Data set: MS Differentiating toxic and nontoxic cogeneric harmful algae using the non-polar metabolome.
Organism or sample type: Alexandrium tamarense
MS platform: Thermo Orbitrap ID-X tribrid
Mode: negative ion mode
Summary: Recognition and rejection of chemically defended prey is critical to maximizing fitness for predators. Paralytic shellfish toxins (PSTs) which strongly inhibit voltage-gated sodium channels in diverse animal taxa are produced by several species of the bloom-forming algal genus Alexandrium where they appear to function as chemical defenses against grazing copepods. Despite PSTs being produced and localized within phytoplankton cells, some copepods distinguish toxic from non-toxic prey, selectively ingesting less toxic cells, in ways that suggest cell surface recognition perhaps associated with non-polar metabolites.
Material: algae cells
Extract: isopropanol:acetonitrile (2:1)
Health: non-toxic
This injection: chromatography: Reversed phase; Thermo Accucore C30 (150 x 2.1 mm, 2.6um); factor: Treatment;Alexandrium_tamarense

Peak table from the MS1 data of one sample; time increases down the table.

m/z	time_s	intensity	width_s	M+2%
332.854	45	2.2e5	3	-
206.908	45	2.1e5	3	-
320.889	45	2.1e5	4	-
264.868	45	2.0e5	3	-
458.861	45	2.0e5	3	-
268.096	45	1.9e5	4	-
195.033	45	1.9e5	5	-
456.864	45	1.8e5	3	-
344.880	45	1.7e5	3	-
367.882	45	1.7e5	3	-
378.847	45	1.6e5	2	-
512.887	45	1.6e5	4	-
166.833	45	1.6e5	5	-
308.054	45	1.6e5	3	-
222.969	45	1.5e5	4	-
254.044	45	1.5e5	3	-
446.835	45	1.5e5	3	-
302.066	45	1.4e5	3	-
370.014	45	1.4e5	3	-
248.865	45	1.3e5	3	-
204.792	45	1.2e5	4	-
413.118	45	1.2e5	6	-
311.991	45	1.1e5	2	-
392.871	45	1.1e5	3	-
276.954	45	1.1e5	3	-
268.862	45	1.0e5	2	-
266.925	46	5.2e5	4	-
366.881	46	3.8e5	4	-
398.905	46	3.6e5	4	-
243.874	46	3.6e5	4	-
388.876	46	3.3e5	3	-
309.098	46	2.8e5	10	-
182.046	46	2.5e5	6	-
289.949	46	2.3e5	3	-
150.947	46	2.0e5	3	-
380.844	46	1.9e5	3	-
234.841	46	1.9e5	4	-
327.120	46	1.7e5	9	-
165.940	46	1.7e5	4	-
492.889	46	1.6e5	4	-
312.857	46	1.6e5	3	-
161.995	46	1.5e5	4	-
305.070	46	1.4e5	3	-
232.844	46	1.3e5	3	-
482.860	46	1.3e5	3	-
201.951	46	1.2e5	3	-
390.131	46	1.0e5	3	-
219.033	46	1.0e5	4	-
372.055	46	1.0e5	4	-
367.140	47	3.0e5	13	-
161.944	47	2.6e5	8	-
209.013	47	2.2e5	6	-
322.886	47	2.1e5	4	-
276.073	47	1.8e5	7	-
380.110	47	1.7e5	4	-
522.915	47	1.5e5	4	-
285.062	47	1.5e5	4	-
309.993	47	1.3e5	3	-
228.052	47	1.0e5	3	-
321.038	47	6.7e5	4	-
376.910	47	6.5e5	5	-
432.142	47	4.5e5	8	-
715.480	47	4.5e5	6	-
268.041	47	4.4e5	4	-
374.221	47	4.0e5	5	-
225.906	47	3.5e5	6	-
212.057	47	3.1e5	6	-
454.927	47	2.7e5	7	-
291.065	47	2.4e5	4	-
354.096	47	2.2e5	3	-
207.007	47	2.1e5	4	-
209.944	47	2.1e5	6	-
344.059	47	2.1e5	4	-
323.035	47	2.1e5	4	-
791.490	47	1.8e5	6	-
228.964	47	1.6e5	4	-
208.062	47	1.4e5	3	-
331.086	47	1.4e5	4	-
565.321	47	1.3e5	3	-
232.998	47	1.3e5	4	-
380.905	47	1.2e5	3	-
391.153	48	6.5e5	6	-
165.022	48	6.4e5	11	-
340.946	48	5.0e5	7	-
351.075	48	4.2e5	6	-
193.916	48	4.1e5	7	-
531.256	48	3.2e5	5	-
533.254	48	3.1e5	5	-
441.133	48	2.9e5	5	-
333.111	48	2.9e5	9	-
313.129	48	2.9e5	12	-
293.080	48	2.8e5	7	-
275.070	48	2.7e5	5	-
471.143	48	2.6e5	12	-
419.112	48	2.5e5	2	-
393.150	48	2.4e5	6	-
347.090	48	2.4e5	7	-
405.156	48	2.2e5	15	-
250.036	48	2.1e5	2	-
293.071	48	1.9e5	7	-
335.090	48	1.9e5	3	-
321.075	48	1.7e5	2	-
321.111	48	1.7e5	4	-
323.090	48	1.6e5	5	-
497.335	48	5.6e5	8	-
457.164	48	5.2e5	8	-
455.148	48	4.1e5	4	-
482.133	48	4.1e5	4	-
417.132	48	4.0e5	6	-
439.153	48	3.5e5	7	-
443.148	48	3.5e5	8	-
461.159	48	3.0e5	6	-
361.106	48	3.0e5	9	-
303.101	48	2.9e5	7	-
200.999	48	2.9e5	9	-
473.159	48	2.8e5	9	-
447.143	48	2.7e5	8	-
337.129	48	2.3e5	13	-
281.103	48	2.2e5	9	-
385.106	48	2.2e5	4	-
433.118	48	2.1e5	4	-
315.100	48	2.1e5	7	-
383.135	48	2.0e5	5	-
466.186	48	1.9e5	3	-
541.186	48	1.9e5	4	-
351.121	48	1.9e5	4	-
337.106	48	1.5e5	3	-
263.070	48	1.4e5	4	-
308.151	48	1.4e5	6	-
749.330	49	5.7e5	4	-
595.260	49	5.4e5	14	-
421.127	49	5.3e5	6	-
445.164	49	5.2e5	4	-
393.155	49	5.0e5	8	-
407.112	49	4.0e5	6	-
433.127	49	3.3e5	3	-
405.150	49	2.7e5	7	-
435.166	49	2.6e5	9	-
505.186	49	2.6e5	7	-
381.113	49	2.4e5	7	-
197.082	49	2.2e5	13	-
307.096	49	2.2e5	9	-
435.099	49	2.2e5	3	-
503.170	49	2.1e5	9	-
349.142	49	2.1e5	8	-
349.129	49	2.1e5	9	-
465.154	49	1.9e5	3	-
405.088	49	1.8e5	5	-
429.177	49	1.8e5	4	-
335.127	49	1.8e5	8	-
479.143	49	1.7e5	4	-
501.227	49	1.7e5	5	-
500.921	49	1.7e5	3	-
519.183	49	1.7e5	6	-
289.085	49	1.5e5	6	-
775.355	49	6.9e5	6	-
337.166	49	6.8e5	9	-
419.148	49	6.7e5	7	-
351.145	49	6.5e5	9	-
441.169	49	6.4e5	8	-
287.114	49	6.3e5	9	-
517.186	49	6.3e5	6	-
335.150	49	5.9e5	10	-
381.155	49	5.9e5	10	-
423.143	49	5.2e5	8	-
387.122	49	5.1e5	8	-
363.145	49	4.7e5	7	-
433.164	49	4.6e5	9	-
481.209	49	4.1e5	9	-
503.206	49	4.1e5	4	-
280.047	49	4.0e5	5	-
399.122	49	4.0e5	6	-
604.334	49	3.9e5	6	-
403.117	49	3.9e5	8	-
415.138	49	3.9e5	4	-
411.166	49	3.8e5	8	-
341.160	49	3.7e5	10	-
499.219	49	3.5e5	8	-
403.134	49	3.4e5	7	-
361.142	49	3.4e5	7	-
472.183	49	3.4e5	5	-
377.137	49	3.3e5	8	-
441.177	49	3.3e5	12	-
375.121	49	3.2e5	8	-
695.344	49	3.2e5	7	-
433.187	49	3.1e5	9	-
375.158	49	3.1e5	8	-
409.127	49	3.0e5	6	-
593.237	49	2.9e5	8	-
241.917	49	2.8e5	5	-
727.333	49	2.7e5	8	-
467.160	49	2.7e5	4	-
417.169	49	2.7e5	11	-
519.201	49	2.7e5	7	-
475.130	49	2.7e5	4	-
365.101	49	2.7e5	7	-
535.196	49	2.6e5	8	-
423.158	49	2.6e5	9	-
515.170	49	2.6e5	8	-
419.171	49	2.6e5	8	-
329.124	49	2.6e5	6	-
407.171	49	2.6e5	9	-
515.206	49	2.5e5	7	-
415.117	49	2.5e5	5	-
389.119	49	2.5e5	4	-
305.080	49	2.5e5	5	-
246.906	49	2.5e5	2	-
451.138	49	2.4e5	6	-
275.958	49	2.4e5	4	-
601.250	49	2.3e5	9	-
333.134	49	2.3e5	13	-
469.164	49	2.3e5	7	-
439.111	49	2.2e5	7	-
473.177	49	2.1e5	10	-
359.163	49	2.1e5	8	-
385.150	49	2.1e5	12	-
950.675	49	2.1e5	6	-
527.165	49	2.0e5	3	-
451.161	49	2.0e5	7	-
779.342	49	2.0e5	3	-
443.166	49	1.9e5	6	-
479.193	49	1.9e5	9	-
293.104	49	1.9e5	9	-
453.109	49	1.8e5	4	-
469.209	49	1.7e5	11	-
477.154	49	1.7e5	4	-
416.156	49	1.6e5	8	-
239.093	49	1.6e5	9	-
401.161	49	1.6e5	4	-
475.193	49	1.6e5	4	-
555.200	49	1.5e5	3	-
461.181	49	1.5e5	4	-
277.085	49	1.5e5	5	-
765.326	50	5.3e5	4	-
507.157	50	4.9e5	6	-
385.142	50	4.5e5	7	-
429.169	50	4.4e5	4	-
173.030	50	3.9e5	14	-
451.198	50	3.8e5	10	-
525.168	50	3.6e5	4	-
395.171	50	3.4e5	10	-
421.187	50	3.3e5	11	-
377.160	50	3.2e5	9	-
431.185	50	3.2e5	8	-
733.318	50	3.1e5	6	-
413.182	50	3.1e5	10	-
449.182	50	3.0e5	8	-
711.339	50	3.0e5	9	-
339.145	50	3.0e5	9	-
437.182	50	2.9e5	11	-
423.203	50	2.8e5	12	-
405.169	50	2.8e5	7	-
267.091	50	2.8e5	7	-
467.193	50	2.8e5	4	-
447.180	50	2.8e5	9	-
321.134	50	2.6e5	10	-
477.146	50	2.4e5	5	-
353.124	50	2.3e5	10	-
387.166	50	2.2e5	6	-
397.150	50	2.1e5	11	-
459.161	50	2.0e5	6	-
349.106	50	2.0e5	9	-
443.193	50	1.9e5	4	-
475.175	50	1.8e5	9	-
387.139	50	1.8e5	5	-
453.177	50	1.8e5	10	-
363.181	50	1.7e5	9	-
425.159	50	1.7e5	4	-
533.181	50	1.6e5	4	-
485.196	50	5.9e5	8	-
473.195	50	4.7e5	8	-
773.339	50	4.5e5	7	-
279.124	50	4.2e5	10	-
355.140	50	4.0e5	8	-
487.175	50	3.9e5	8	-
393.132	50	3.9e5	8	-
493.209	50	3.2e5	10	-
307.119	50	3.1e5	9	-
291.124	50	3.0e5	9	-
343.116	50	2.9e5	4	-
435.143	50	2.9e5	8	-
301.085	50	2.9e5	9	-
499.175	50	2.8e5	9	-
371.171	50	2.8e5	10	-
369.111	50	2.8e5	9	-
407.103	50	2.8e5	9	-
415.143	50	2.7e5	4	-
449.159	50	2.7e5	9	-
483.224	50	2.7e5	9	-
423.166	50	2.7e5	9	-
439.130	50	2.6e5	8	-
743.329	50	2.5e5	8	-
343.131	50	2.4e5	7	-
371.135	50	2.3e5	6	-
511.220	50	2.3e5	9	-
399.158	50	2.2e5	8	-
243.756	50	2.2e5	9	-
605.281	50	2.1e5	8	-
223.098	50	1.9e5	8	-
487.193	50	1.8e5	6	-
183.066	50	1.6e5	6	-
391.116	50	1.6e5	6	-
531.202	50	1.5e5	5	-
353.160	51	5.2e5	9	-
509.154	51	3.5e5	8	-
413.174	51	2.9e5	7	-
213.113	51	2.8e5	9	-
483.149	51	2.6e5	7	-
238.072	51	2.2e5	7	-
407.148	51	2.2e5	7	-
277.108	51	2.1e5	12	-
379.140	51	2.0e5	10	-
793.321	51	2.0e5	8	-
338.125	51	2.0e5	5	-
427.153	51	1.9e5	6	-
423.135	51	1.7e5	8	-
745.300	51	1.6e5	9	-
713.354	51	1.5e5	6	-
763.310	52	4.7e5	5	-
363.121	52	4.3e5	7	-
773.376	52	3.6e5	9	-
173.435	52	3.5e5	7	-
331.095	52	3.2e5	12	-
469.201	52	3.2e5	8	-
389.155	52	2.9e5	8	-
789.334	52	2.9e5	9	-
776.358	52	2.8e5	7	-
409.187	52	2.8e5	10	-
443.185	52	2.7e5	10	-
459.180	52	2.6e5	11	-
187.098	52	2.4e5	9	-
353.137	52	2.3e5	8	-
757.381	52	2.2e5	8	-
485.159	52	2.1e5	9	-
406.127	52	2.0e5	4	-
347.126	52	1.9e5	8	-
385.187	52	1.9e5	10	-
335.114	52	1.6e5	6	-
761.295	52	1.6e5	4	-
310.138	52	1.4e5	7	-
209.085	52	4.9e5	8	-
732.324	52	3.5e5	6	-
311.114	52	3.4e5	12	-
359.126	52	3.1e5	12	-
352.140	52	3.1e5	7	-
370.151	52	2.9e5	6	-
403.176	52	2.9e5	9	-
1017.507	52	2.8e5	10	-
391.176	52	2.7e5	9	-
237.114	52	2.7e5	11	-
779.305	52	2.6e5	7	-
393.192	52	2.6e5	10	-
487.211	52	2.5e5	9	-
789.370	52	2.4e5	9	-
389.160	52	2.3e5	11	-
723.301	52	2.3e5	3	-
345.170	52	1.7e5	15	-
305.140	52	1.6e5	9	-
491.206	52	1.4e5	4	-
355.131	53	4.7e5	9	-
319.095	53	4.5e5	9	-
603.266	53	4.0e5	9	-
347.150	53	4.0e5	10	-
361.165	53	3.3e5	12	-
263.129	53	3.1e5	11	-
495.224	53	3.1e5	10	-
741.312	53	3.0e5	8	-
271.119	53	3.0e5	6	-
677.333	53	3.0e5	15	-
477.190	53	2.9e5	10	-
379.176	53	2.7e5	12	-
389.173	53	2.7e5	9	-
239.761	53	2.6e5	9	-
297.147	53	2.6e5	8	-
387.181	53	2.6e5	11	-
299.150	53	2.5e5	9	-
307.122	53	2.4e5	8	-
479.229	53	2.4e5	8	-
475.211	53	2.4e5	8	-
235.098	53	2.3e5	12	-
467.154	53	2.2e5	9	-
269.104	53	2.2e5	4	-
693.328	53	2.2e5	11	-
409.100	53	2.1e5	7	-
497.240	53	2.0e5	10	-
486.199	53	2.0e5	8	-
709.323	53	1.9e5	12	-
755.365	53	1.8e5	10	-
437.114	53	1.8e5	8	-
165.056	53	1.7e5	10	-
535.152	53	1.7e5	6	-
241.758	53	1.7e5	3	-
499.211	53	1.6e5	5	-
404.156	53	1.6e5	4	-
427.198	53	1.4e5	7	-
523.152	53	1.4e5	5	-
397.187	53	5.5e5	9	-
243.124	53	5.5e5	9	-
415.153	53	5.3e5	10	-
365.160	53	5.1e5	12	-
